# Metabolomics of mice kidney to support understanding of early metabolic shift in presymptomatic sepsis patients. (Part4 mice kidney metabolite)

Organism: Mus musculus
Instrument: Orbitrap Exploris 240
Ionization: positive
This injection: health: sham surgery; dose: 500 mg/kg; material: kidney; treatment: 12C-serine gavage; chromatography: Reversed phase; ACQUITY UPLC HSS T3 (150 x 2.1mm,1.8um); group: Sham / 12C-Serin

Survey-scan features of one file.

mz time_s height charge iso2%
203.103 94 2.1e5 - -
188.128 94 2.1e5 - -
119.016 94 2.0e5 - -
172.992 94 1.9e5 - -
73.969 94 3.6e5 - -
210.061 95 6.4e5 - -
244.129 95 3.2e5 - -
152.071 96 1.4e6 1 -
102.091 96 1.0e6 1 -
255.145 96 5.1e5 1 -
224.077 96 2.8e5 - -
242.087 96 2.3e5 - -
225.123 96 7.5e5 1 4
80.049 96 3.0e5 - -
189.039 96 2.4e5 - -
361.165 97 2.5e5 - -
277.103 98 6.9e5 1 -
247.140 98 6.0e5 1 -
259.092 98 5.7e5 - -
521.106 98 3.5e5 - -
260.124 98 2.9e5 - -
292.018 98 2.5e5 - -
252.078 98 2.4e5 - -
247.042 99 3.3e5 - -
246.091 99 2.5e5 1 -
116.107 99 8.5e5 1 -
161.092 99 6.5e5 - -
144.065 99 5.3e5 1 -
175.108 100 8.7e5 1 -
217.118 100 4.2e5 1 -
174.112 101 3.3e5 - -
303.166 102 6.2e5 - -
117.959 103 1.4e6 - -
74.096 103 9.5e5 1 -
188.115 103 2.2e5 2 -
89.964 104 5.9e5 - -
141.066 104 5.2e5 1 -
248.113 104 4.9e5 1 -
189.123 104 4.7e5 1 -
127.073 105 2.1e5 - -
69.045 106 4.8e5 1 -
204.147 106 2.2e5 - -
281.107 107 2.0e6 1 4
176.139 107 8.5e5 1 -
117.066 107 3.2e5 - -
144.048 107 3.0e5 - -
187.108 107 1.2e6 1 -
232.129 107 5.5e5 1 -
317.193 107 2.2e5 - -
72.080 108 4.1e5 - -
123.055 108 3.1e5 - -
173.092 108 2.0e5 - -
399.145 109 1.7e6 1 3
229.129 109 1.6e6 1 1
360.224 109 1.1e6 1 -
278.117 109 7.3e5 - -
263.124 109 3.5e5 1 -
269.113 109 6.6e5 1 -
324.059 109 4.0e5 1 -
255.098 110 1.4e6 1 -
119.090 110 1.1e6 1 -
123.055 110 1.1e6 1 -
253.130 110 8.9e5 1 -
218.011 110 7.2e5 1 9
289.085 110 5.0e5 - -
406.163 110 4.5e5 - -
405.156 110 3.8e5 - -
301.151 110 3.7e5 1 -
160.133 111 6.3e5 1 -
176.164 111 4.3e5 - -
116.107 111 3.7e5 - -
278.153 112 7.0e5 1 -
177.087 112 5.4e5 - -
80.049 112 1.7e6 1 -
181.120 112 2.5e5 - -
144.048 113 1.3e6 - -
222.112 113 1.0e6 1 -
104.071 113 3.0e5 - -
256.275 114 6.5e5 1 -
245.113 114 3.7e5 - -
140.143 114 3.1e5 - -
255.145 114 2.7e5 - -
173.165 114 2.4e5 - -
207.098 114 2.2e5 - -
527.159 114 2.1e5 - -
233.113 114 2.0e5 - -
167.091 114 3.0e5 1 -
246.156 115 5.9e5 - -
134.081 115 4.6e5 - -
185.128 115 2.8e5 2 -
369.250 115 2.4e5 1 -
174.087 115 2.0e5 - -
273.156 116 4.3e5 - -
118.123 116 3.4e5 - -
114.091 116 2.4e5 - -
276.155 116 2.3e5 - -
84.044 116 1.0e6 1 -
145.050 116 5.9e5 - -
79.021 116 2.1e5 - -
289.187 117 3.8e5 - -
75.026 117 3.5e5 - -
287.135 117 3.2e5 1 -
76.039 117 2.2e5 - -
246.181 118 6.2e5 1 -
173.092 118 4.4e5 1 -
335.135 118 2.2e5 1 -
217.068 119 1.3e6 1 -
212.113 119 1.1e6 1 -
276.167 119 4.4e5 - -
263.124 119 4.3e5 - -
180.087 119 2.5e5 - -
85.028 119 2.2e5 - -
117.959 120 1.6e6 - -
132.958 120 3.6e5 - -
272.172 120 3.1e5 1 -
163.060 120 2.5e5 - -
73.969 121 3.2e5 - -
130.086 122 5.1e5 1 -
360.142 122 6.3e5 1 -
229.227 122 2.0e5 1 -
144.065 124 8.4e5 1 -
189.087 124 5.9e5 1 -
172.060 124 3.2e5 - -
130.050 124 2.9e5 - -
211.069 124 2.1e5 - -
162.076 125 1.4e6 1 -
189.073 125 3.1e5 1 -
190.964 126 1.7e6 1 3
232.165 126 4.5e5 1 -
162.969 126 4.5e5 - -
115.050 126 4.2e5 - -
144.958 126 4.1e5 - -
133.061 126 3.4e5 - -
234.990 126 2.9e5 - -
90.055 126 2.8e5 - -
208.974 126 2.2e5 - -
308.899 126 2.2e5 1 9
233.113 127 1.4e6 1 1
101.060 130 1.9e6 1 -
80.049 130 5.8e5 - -
176.984 130 2.8e5 - -
117.959 131 1.4e6 - -
189.123 131 6.7e5 1 -
104.107 131 6.0e5 - -
73.969 131 3.2e5 - -
230.113 131 2.6e5 1 -
219.134 133 1.9e6 1 -
141.959 135 2.7e5 - -
256.082 135 2.4e5 1 -
457.169 136 3.5e5 1 9
158.118 138 7.1e5 1 -
249.983 141 3.6e5 1 8
353.029 141 3.5e5 1 18
102.055 141 2.6e5 - -
117.959 141 1.2e6 - -
274.187 145 1.4e6 1 -
194.637 145 1.9e5 2 -
89.964 146 6.7e5 - -
69.045 146 4.4e5 - -
117.958 146 1.5e6 - -
85.028 146 2.7e5 - -
84.044 148 2.6e5 - -
145.049 149 1.3e6 1 -
85.028 149 1.1e6 1 -
205.121 149 4.7e5 - -
69.045 149 4.8e5 1 -
141.066 149 4.4e5 1 -
161.092 150 6.1e5 1 -
113.034 150 3.9e5 1 10
260.197 150 3.8e5 1 -
276.101 153 4.3e5 1 -
80.049 153 3.3e5 - -
84.044 154 3.1e5 - -
117.959 156 1.4e6 - -
191.103 156 4.6e5 1 -
200.103 157 2.9e5 1 -
201.087 157 2.7e5 1 -
120.065 157 2.2e5 - -
218.114 158 3.5e5 1 -
259.092 159 4.7e5 1 -
286.140 159 4.1e5 1 -
152.032 159 3.1e5 1 -
229.975 159 2.7e5 - -
304.150 159 6.3e5 1 -
306.160 161 3.4e5 1 -
86.096 161 2.1e5 1 -
148.043 161 3.6e5 1 5
260.197 164 1.6e6 1 1
167.092 164 2.1e5 1 -
229.155 166 2.1e5 1 -
117.959 167 1.4e6 - -
269.161 167 5.1e5 1 -
80.049 168 3.8e5 - -
309.138 170 1.6e6 1 5
188.074 170 9.3e5 1 5
146.092 171 2.8e5 1 -
150.076 172 2.0e6 1 1
115.039 172 8.1e5 1 -
85.028 172 6.1e5 1 -
73.028 172 4.2e5 1 -
182.102 172 3.5e5 1 -
97.028 172 2.5e5 1 -
69.033 172 2.1e5 - -
117.959 177 1.6e6 - -
135.969 177 4.0e5 - -
239.103 177 1.9e5 1 -
247.129 184 1.1e6 1 1
189.123 186 1.7e6 1 -
72.081 186 3.0e5 1 -
204.087 188 2.5e5 1 -
349.208 188 2.1e5 1 -
163.060 191 3.8e5 1 -
217.068 191 2.9e5 1 -
212.113 191 5.3e5 1 -
306.159 197 4.8e5 1 5
117.959 197 1.5e6 - -
191.103 199 2.2e5 1 -
278.117 201 3.9e5 1 4
135.969 202 4.1e5 - -
112.050 202 3.5e5 1 -
244.093 202 2.0e5 - -
251.106 203 4.3e5 1 4
247.129 203 2.8e5 1 -
246.145 210 5.0e5 1 -
80.049 211 4.7e5 - -
89.964 212 7.9e5 - -
175.108 214 4.1e5 1 -
107.070 215 2.4e5 - -
259.165 216 3.1e5 1 4
117.959 217 1.6e6 - -
263.889 217 2.5e5 - -
117.959 220 1.5e6 - -
136.062 220 9.7e5 - -
117.959 227 1.6e6 - -
246.145 227 9.6e5 1 -
89.964 227 8.1e5 - -
176.972 227 2.3e5 - -
86.096 228 1.1e6 - -
87.044 228 2.5e5 - -
80.049 231 4.6e5 - -
232.027 231 3.8e5 1 9
69.070 231 2.4e5 - -
116.107 232 7.9e5 1 -
247.140 233 4.1e5 1 -
69.045 235 4.3e5 - -
117.959 237 1.5e6 - -
264.873 237 3.0e5 1 -
232.129 238 2.0e5 1 -
96.159 239 1.3e6 - -
242.089 242 5.7e5 1 8
95.153 243 1.2e6 1 2
189.123 243 6.5e5 1 -
303.119 243 2.4e5 1 -
140.152 244 2.8e5 - -
150.055 246 1.9e6 1 -
260.172 246 6.6e5 1 -
168.065 248 1.9e6 1 -
69.045 248 5.4e5 - -
162.956 248 1.9e5 - -
384.188 251 1.9e5 1 -
232.027 252 1.1e6 1 10
87.100 252 9.4e5 1 -
447.203 252 5.8e5 - -
448.210 252 5.3e5 1 6
317.116 252 5.2e5 1 18
345.225 252 3.6e5 1 -
763.311 252 3.2e5 1 20
578.297 252 3.2e5 1 -
363.121 252 3.1e5 1 -
502.130 252 2.9e5 2 -
89.964 253 4.5e5 - -
221.095 253 5.0e5 1 -
260.160 253 4.1e5 - -
222.112 254 2.1e6 1 -
367.144 254 9.5e5 1 -
143.081 255 2.0e5 - -
343.161 255 2.6e5 1 -
219.134 256 1.4e6 1 -
268.141 256 8.1e5 1 -
132.065 257 2.8e5 - -
355.173 257 2.4e5 - -
138.043 257 1.4e6 1 -
175.002 257 8.9e5 1 10
208.640 257 6.0e5 - -
90.055 257 5.2e5 - -
236.971 257 5.2e5 - -
373.009 257 2.8e5 - -
522.327 257 2.2e5 2 -
232.129 258 5.7e5 - -
288.203 259 1.9e6 1 -
84.044 259 2.0e5 - -
335.006 260 5.4e5 1 48
181.026 260 2.3e5 - -
89.964 261 4.1e5 - -
345.250 262 2.2e5 - -
152.107 263 4.8e5 1 -
139.050 263 4.4e5 - -
146.118 263 4.3e5 1 -
121.040 263 2.6e5 - -
226.082 264 1.8e6 1 -
262.129 264 1.6e6 1 -
112.051 264 5.7e5 - -
167.091 264 5.4e5 1 -
206.048 264 4.8e5 1 -
317.218 264 2.4e5 - -
200.128 264 2.1e5 - -
264.101 264 1.5e6 1 -
403.230 264 1.5e6 1 -
246.145 264 8.4e5 - -
189.073 264 7.2e5 1 -
269.113 264 4.2e5 - -
404.250 264 3.4e5 - -
217.118 264 2.6e5 1 12
228.134 264 2.6e5 - -
88.076 264 2.4e5 - -
229.118 264 2.1e5 - -
247.075 264 1.9e5 - -
117.959 265 1.2e6 - -
318.120 265 8.7e5 1 -
123.044 265 8.5e5 - -
147.044 265 6.6e5 1 -
282.006 265 5.0e5 1 -
119.049 265 4.4e5 - -
204.063 265 2.8e5 - -
319.161 265 2.5e5 - -
503.295 265 2.1e5 - -
205.118 266 4.0e5 - -
187.108 266 3.1e5 - -
387.217 266 2.8e5 - -
289.151 266 2.6e5 - -
372.213 266 2.0e5 - -
230.125 267 5.5e5 - -
279.677 267 2.0e5 - -
158.154 267 2.0e6 1 -
233.113 267 4.1e5 1 -
207.080 267 4.0e5 - -
239.248 267 3.4e5 - -
258.181 267 2.7e5 - -
221.095 268 1.9e6 1 4
269.161 268 1.5e6 1 -
202.119 268 5.4e5 1 -
104.053 268 4.2e5 - -
264.873 268 2.0e5 - -
310.176 269 1.3e6 1 -
508.796 269 1.0e6 2 -
258.108 269 7.8e5 - -
126.066 269 5.9e5 - -
388.256 269 2.8e5 - -
304.150 270 3.9e5 - -
301.151 270 3.2e5 - -
356.193 270 3.1e5 - -
74.060 270 3.0e5 - -
260.197 270 2.0e5 - -
420.197 271 3.8e5 - -
306.155 271 1.2e6 1 -
279.101 271 3.6e5 - -
331.234 271 2.1e5 - -
289.150 271 2.1e5 - -
213.123 272 1.7e6 1 -
261.144 272 1.4e6 - -
326.182 272 3.9e5 - -
431.261 273 1.6e6 1 -
204.134 273 3.8e5 - -
389.240 273 2.6e5 - -
247.129 274 1.5e6 1 -
187.108 274 1.1e6 1 -
384.551 274 1.0e6 3 -
252.966 274 3.1e5 - -
262.153 274 2.8e5 - -
381.159 274 2.6e5 - -
175.023 274 5.7e5 - -
276.101 274 4.2e5 - -
262.140 274 2.7e5 - -
154.025 274 2.5e5 - -
340.198 274 2.1e5 - -
345.177 275 3.0e5 - -
175.108 276 1.9e6 1 -
381.230 276 1.2e6 2 -
383.229 276 1.1e6 1 -
104.071 276 1.0e6 - -
229.118 276 6.9e5 1 -
310.140 276 5.5e5 - -
254.489 276 4.7e5 3 -
437.741 276 3.0e5 - -
297.108 276 2.8e5 - -
114.091 276 2.4e5 1 -
307.169 276 2.2e5 - -
197.090 276 2.0e5 - -
344.147 276 1.1e6 1 -
283.129 276 5.3e5 - -
86.096 276 4.8e5 - -
245.077 277 1.2e6 1 -
306.155 277 4.5e5 - -
468.220 277 3.3e5 1 -
117.959 278 1.0e6 - -
217.118 278 4.5e5 - -
150.058 278 4.1e5 1 -
90.055 278 2.0e5 - -
464.801 278 6.2e5 2 -
407.177 278 5.2e5 - -
